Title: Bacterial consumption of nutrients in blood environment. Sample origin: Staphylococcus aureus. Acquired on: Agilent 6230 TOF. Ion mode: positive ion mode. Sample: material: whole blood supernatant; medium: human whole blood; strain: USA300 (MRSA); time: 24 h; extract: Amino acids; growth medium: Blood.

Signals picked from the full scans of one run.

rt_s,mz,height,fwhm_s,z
242,556.441,7.9e3,184,-
242,882.363,7.3e3,75,-
242,407.326,6.2e3,5,-
243,540.215,1.2e4,109,-
243,241.225,9.4e3,92,-
243,472.344,9.0e3,40,-
243,80.948,7.2e3,76,-
243,590.431,6.3e3,56,-
244,185.159,1.4e4,53,-
244,258.117,9.8e3,33,-
244,296.147,9.1e3,49,-
244,300.209,8.8e3,13,-
244,369.295,8.1e3,22,-
244,594.136,7.6e3,28,-
245,610.627,2.0e4,118,1
245,638.658,7.4e3,105,-
245,425.214,6.7e3,76,-
245,352.186,6.5e3,15,-
246,217.106,3.1e4,153,-
246,349.172,1.2e4,25,-
246,483.407,8.7e3,105,-
246,450.334,7.9e3,9,-
247,924.509,1.3e4,33,-
247,218.151,8.0e3,17,-
247,717.348,7.6e3,182,-
247,365.180,6.6e3,20,-
248,902.527,1.8e4,33,1
248,182.097,1.7e4,6,-
248,224.184,9.2e3,37,-
248,423.237,7.8e3,32,-
248,415.299,6.4e3,24,-
249,96.044,1.0e4,11,-
249,149.055,9.6e3,15,-
249,496.420,7.5e3,155,-
250,369.245,1.0e4,22,-
251,457.436,1.0e4,151,-
251,413.310,1.0e4,35,-
251,441.252,8.0e3,10,-
251,702.535,8.0e3,156,-
251,452.381,8.0e3,15,-
251,925.506,7.7e3,30,-
251,965.473,7.6e3,245,-
251,260.169,7.2e3,70,-
252,526.434,2.9e4,158,-
252,620.407,1.9e4,10,1
252,393.250,1.8e4,11,-
252,586.278,6.2e3,144,-
254,926.521,9.5e3,42,1
254,322.197,9.5e3,9,-
254,904.540,8.2e3,33,-
255,206.098,2.4e4,24,-
255,165.106,1.1e4,26,-
255,527.434,1.0e4,80,-
255,150.044,1.0e4,22,-
256,832.582,2.1e4,73,-
256,522.208,1.9e4,14,1
256,844.528,1.5e4,20,1
256,846.541,1.2e4,29,-
256,658.511,1.0e4,189,-
256,401.343,9.7e3,8,-
256,125.065,9.1e3,17,-
256,647.120,8.8e3,9,-
257,151.091,2.4e4,28,-
257,834.600,1.3e4,70,1
257,490.231,9.7e3,29,-
259,818.587,9.9e3,25,-
260,635.344,3.1e4,26,-
260,636.425,7.2e3,42,-
260,800.442,6.9e3,12,-
260,149.126,6.5e3,63,-
261,830.566,3.2e4,37,1
261,245.103,1.8e4,9,-
261,802.538,1.7e4,29,1
261,754.539,1.6e4,14,1
261,308.110,1.1e4,6,-
261,271.101,9.3e3,18,-
262,267.083,3.4e4,10,-
262,793.583,1.6e4,46,-
262,572.154,1.5e4,33,-
262,881.348,1.2e4,27,-
262,283.060,1.0e4,6,-
262,525.285,8.5e3,11,-
262,1048.635,7.0e3,7,-
263,318.190,9.7e3,9,-
263,235.147,7.5e3,14,-
263,569.325,6.4e3,6,-
264,794.600,3.6e4,35,-
264,766.571,2.9e4,36,1
264,128.104,1.5e4,27,-
264,636.348,1.3e4,30,-
264,841.611,1.1e4,31,1
264,862.517,8.1e3,29,1
264,452.382,8.0e3,15,-
264,564.357,7.7e3,15,-
265,822.541,2.7e4,35,-
265,92.071,1.3e4,147,-
266,673.305,2.7e4,33,1
266,147.103,2.7e4,13,-
266,328.281,1.3e4,10,-
266,756.407,1.1e4,47,1
266,190.050,1.1e4,8,-
266,879.533,1.0e4,41,-
266,174.140,7.4e3,21,-
266,782.064,7.1e3,10,-
266,800.433,6.2e3,12,-
267,795.602,1.9e4,34,-
267,149.058,9.6e3,10,-
267,401.342,9.1e3,11,-
267,864.526,7.4e3,22,-
267,793.055,6.9e3,15,-
268,778.539,1.5e4,31,1
268,169.095,9.7e3,19,-
268,788.574,9.6e3,41,-
268,794.063,7.1e3,22,-
268,441.259,6.3e3,14,-
269,146.981,1.9e4,153,-
269,134.029,1.8e4,10,-
269,823.545,1.2e4,37,-
269,900.511,9.5e3,38,1
270,394.248,1.4e4,193,-
270,816.597,1.1e4,47,-
270,371.276,9.2e3,50,-
270,218.150,6.7e3,12,-
271,393.252,1.9e4,8,-
271,185.155,8.9e3,8,-
271,679.309,8.1e3,28,-
272,730.540,1.8e4,28,1
272,732.553,1.5e4,37,1
272,470.372,9.9e3,80,-
272,752.520,9.4e3,27,-
272,336.197,6.7e3,17,-
273,272.260,2.0e4,17,-
273,168.120,1.7e4,101,-
273,314.221,8.9e3,59,-
273,369.241,8.3e3,6,-
273,280.172,6.7e3,4,-
273,369.295,6.6e3,6,-
273,318.229,6.4e3,4,-
274,133.100,2.7e4,7,-
274,878.525,1.7e4,38,-
274,108.042,1.5e4,110,-
274,769.588,1.4e4,53,1
274,190.047,1.2e4,5,-
274,818.614,1.0e4,37,-
274,838.515,1.0e4,35,-
274,439.152,6.8e3,7,-
275,833.587,1.0e4,71,-
275,401.332,8.2e3,11,-
275,539.376,6.5e3,8,-
276,80.992,7.1e3,42,-
277,848.555,9.5e3,56,-
277,865.530,6.5e3,28,-
278,817.614,1.6e4,49,-
278,349.179,1.1e4,37,-
278,279.162,7.2e3,13,-
278,418.048,6.5e3,169,-
279,790.577,1.2e4,65,-
279,268.111,1.1e4,11,-
279,1120.589,6.8e3,11,-
279,260.170,6.3e3,25,-
280,363.033,2.9e4,16,-
280,263.150,1.7e4,17,-
280,134.031,1.7e4,9,-
280,196.091,1.4e4,11,-
280,385.016,7.8e3,12,-
280,527.427,7.4e3,10,-
280,540.436,7.3e3,6,-
281,82.034,3.4e4,112,-
281,197.120,3.0e4,100,1
281,149.019,6.8e3,26,-
282,232.090,8.0e3,11,-
282,339.202,7.9e3,9,-
282,158.964,6.6e3,66,-
283,212.008,1.6e4,13,-
283,210.118,1.1e4,6,-
283,472.342,6.7e3,10,-
284,399.249,1.2e4,17,-
284,466.322,8.1e3,18,-
284,565.364,7.9e3,97,-
284,451.281,7.1e3,7,-
284,467.119,6.9e3,8,-
285,215.069,1.8e4,12,-
285,242.019,1.1e4,20,-
285,369.262,8.2e3,11,-
285,564.356,7.9e3,15,-
285,614.142,7.4e3,15,-
286,313.056,3.4e4,12,-
286,147.103,2.4e4,28,-
286,335.038,9.1e3,10,-
286,235.144,8.2e3,45,-
286,249.156,7.3e3,17,-
286,234.043,7.0e3,9,-
286,481.278,6.2e3,32,-
287,190.022,3.2e4,7,-
287,165.105,1.1e4,35,-
287,421.240,8.5e3,116,-
287,185.156,8.4e3,6,-
287,415.298,6.5e3,12,-
288,406.335,2.3e4,106,1
288,440.232,2.2e4,26,1
288,90.091,1.6e4,146,-
288,269.110,1.6e4,8,-
288,507.225,9.2e3,180,-
288,161.034,8.7e3,19,-
288,341.259,8.2e3,4,-
288,356.290,7.3e3,19,-
288,218.152,7.1e3,13,-
288,377.192,6.8e3,17,-
288,824.306,6.7e3,83,-
288,540.444,6.6e3,25,-
288,141.135,6.4e3,103,-
289,299.043,2.2e4,7,-
289,1118.470,1.5e4,10,1
289,605.145,1.4e4,12,-
289,1096.496,9.7e3,8,1
289,881.279,8.1e3,17,-
289,127.078,7.1e3,34,-
289,236.138,7.1e3,7,-
289,198.120,6.8e3,11,-
289,270.318,6.5e3,8,-
289,202.065,6.4e3,7,-
290,178.126,2.4e4,73,-
290,181.106,2.4e4,121,-
290,212.144,2.1e4,35,-
290,225.138,1.4e4,20,-
290,99.001,1.3e4,34,-
290,125.064,9.2e3,38,-
290,722.504,7.3e3,148,-
290,527.433,7.2e3,6,-
290,189.061,7.2e3,8,-
290,430.166,7.0e3,39,-
291,78.091,3.2e4,141,-
291,155.054,2.0e4,120,-
291,81.988,1.8e4,113,-
291,204.127,1.6e4,44,-
291,452.381,8.8e3,6,-
291,416.305,8.4e3,22,-
291,189.064,6.7e3,24,-
291,679.449,6.2e3,42,-
292,449.243,2.8e4,34,-
292,147.072,2.5e4,28,-
292,427.259,1.3e4,51,-
292,136.125,1.1e4,25,-
292,543.167,9.3e3,9,-
292,293.167,8.0e3,7,-
292,505.202,7.1e3,10,-
292,296.145,6.5e3,7,-
292,472.344,6.5e3,7,-
293,448.345,2.7e4,11,1
293,111.064,2.1e4,120,-
293,429.373,1.5e4,8,-
293,521.179,1.4e4,11,-
293,376.180,1.4e4,17,-
293,450.360,1.3e4,12,-
293,478.323,1.1e4,12,-
293,539.388,1.0e4,20,-
293,405.117,8.0e3,33,-
293,321.016,6.8e3,4,-
294,368.429,1.3e4,12,-
294,250.180,8.6e3,76,-
295,190.048,1.4e4,9,-
295,329.051,1.1e4,11,-
295,457.340,1.0e4,21,-
295,151.089,9.9e3,15,-
295,327.012,9.7e3,8,-
295,148.120,9.5e3,7,-
295,463.212,9.4e3,10,-
295,555.372,7.2e3,21,-
295,464.377,6.7e3,4,-
295,432.286,6.5e3,10,-
296,305.028,3.3e4,11,-
296,221.098,2.9e4,10,-
296,538.395,2.6e4,106,-
296,104.106,1.7e4,41,-
296,422.303,1.0e4,84,-
296,281.123,9.8e3,6,-
296,465.233,8.2e3,16,-
296,533.404,7.7e3,13,-
296,185.149,6.7e3,9,-
296,279.155,6.4e3,13,-
297,300.292,2.2e4,13,-
297,411.051,1.3e4,18,-
297,341.262,9.8e3,7,-
297,385.168,8.7e3,27,-
297,339.201,7.7e3,13,-
298,554.376,1.3e4,42,-
298,169.092,1.1e4,42,-
298,591.089,7.8e3,4,-
298,505.208,7.1e3,20,-
298,279.214,6.8e3,31,-
299,261.143,2.9e4,13,-
299,142.100,1.2e4,109,-
299,196.131,9.7e3,18,-
299,575.484,6.7e3,40,-
300,311.133,2.2e4,10,-
300,312.122,1.4e4,10,-
300,1044.628,1.2e4,11,1
300,402.353,1.1e4,7,-
300,318.176,9.3e3,9,-
300,312.209,7.6e3,11,-
301,188.127,3.0e4,13,-
301,529.169,2.0e4,9,-
301,302.308,1.8e4,12,-
301,585.272,1.7e4,189,1
301,350.133,1.6e4,10,-
301,272.256,1.3e4,9,-
301,413.296,9.6e3,5,-
301,466.343,8.9e3,14,-
301,329.289,7.0e3,14,-
301,483.406,6.5e3,19,-
301,389.139,6.5e3,20,-
302,553.374,3.0e4,40,-
302,551.149,2.3e4,7,-
302,309.054,1.5e4,13,-
302,367.157,1.5e4,17,-
302,573.132,1.4e4,8,-
302,303.046,1.3e4,8,-
302,744.585,1.3e4,16,-
302,742.573,1.1e4,51,-
302,407.032,9.3e3,9,-
302,344.146,8.9e3,16,-
302,253.120,8.0e3,6,-
302,590.424,7.0e3,11,-
302,319.224,6.4e3,7,-
303,768.587,2.5e4,56,-
303,229.087,1.3e4,24,-
303,204.034,1.2e4,12,-
303,88.040,1.2e4,9,-
303,239.154,8.5e3,21,-
303,469.188,8.4e3,4,-
303,431.177,8.2e3,7,-
303,230.250,7.5e3,6,-
303,719.505,7.3e3,4,-
303,746.568,7.2e3,58,-
303,381.203,7.2e3,21,-
303,314.221,6.6e3,11,-
304,328.287,3.0e4,22,-
304,243.059,2.9e4,7,-
304,168.102,2.8e4,5,-
304,680.487,2.8e4,15,1
304,226.146,2.0e4,8,-
304,624.370,2.0e4,7,-
304,212.137,1.5e4,6,-
304,527.166,1.5e4,12,-
304,370.172,1.1e4,8,-
304,772.594,9.2e3,43,-
304,549.423,7.2e3,6,-
304,551.382,6.9e3,6,-
305,192.089,3.6e4,10,-
305,209.103,2.6e4,9,-
305,149.063,2.0e4,13,-
305,798.540,1.9e4,44,1
305,355.122,1.7e4,14,-
305,727.574,1.6e4,9,1
305,310.126,1.5e4,12,-
305,177.101,1.2e4,14,-
305,210.116,1.2e4,90,-
305,231.120,1.1e4,4,-
305,532.237,1.0e4,9,-
305,74.024,9.9e3,7,-
305,202.077,8.8e3,7,-
305,334.167,7.6e3,8,-
305,556.363,6.7e3,5,-
305,526.252,6.7e3,7,-
305,107.048,6.7e3,14,-
306,316.143,2.3e4,12,-
306,297.064,2.1e4,9,-
306,214.255,1.3e4,10,-
306,824.555,1.2e4,43,1
306,304.155,1.1e4,12,-
306,322.192,1.1e4,51,-
306,282.128,1.1e4,14,-
306,165.057,1.0e4,4,-
306,193.097,8.0e3,32,-
306,497.248,7.7e3,14,-
306,745.587,6.4e3,7,-
306,565.356,6.2e3,11,-
307,729.591,2.0e4,8,1
307,430.246,1.6e4,186,-
307,418.373,1.3e4,14,-
307,1118.470,1.3e4,8,1
307,202.218,1.1e4,11,-
307,332.115,8.9e3,7,-
307,706.262,7.9e3,7,-
307,388.253,7.2e3,17,-
307,288.291,6.7e3,8,-
308,493.285,3.5e4,6,1
308,514.290,2.6e4,6,-
308,536.281,1.5e4,8,-
308,411.259,1.3e4,9,-
308,286.276,1.2e4,9,-
308,848.306,1.1e4,4,-
308,871.320,1.0e4,4,-
308,397.226,9.7e3,144,-
308,416.290,9.2e3,7,-
308,293.166,8.9e3,13,-
308,339.206,8.8e3,6,-
308,1096.494,8.0e3,4,-
308,133.033,7.5e3,4,-
308,465.239,7.3e3,8,-
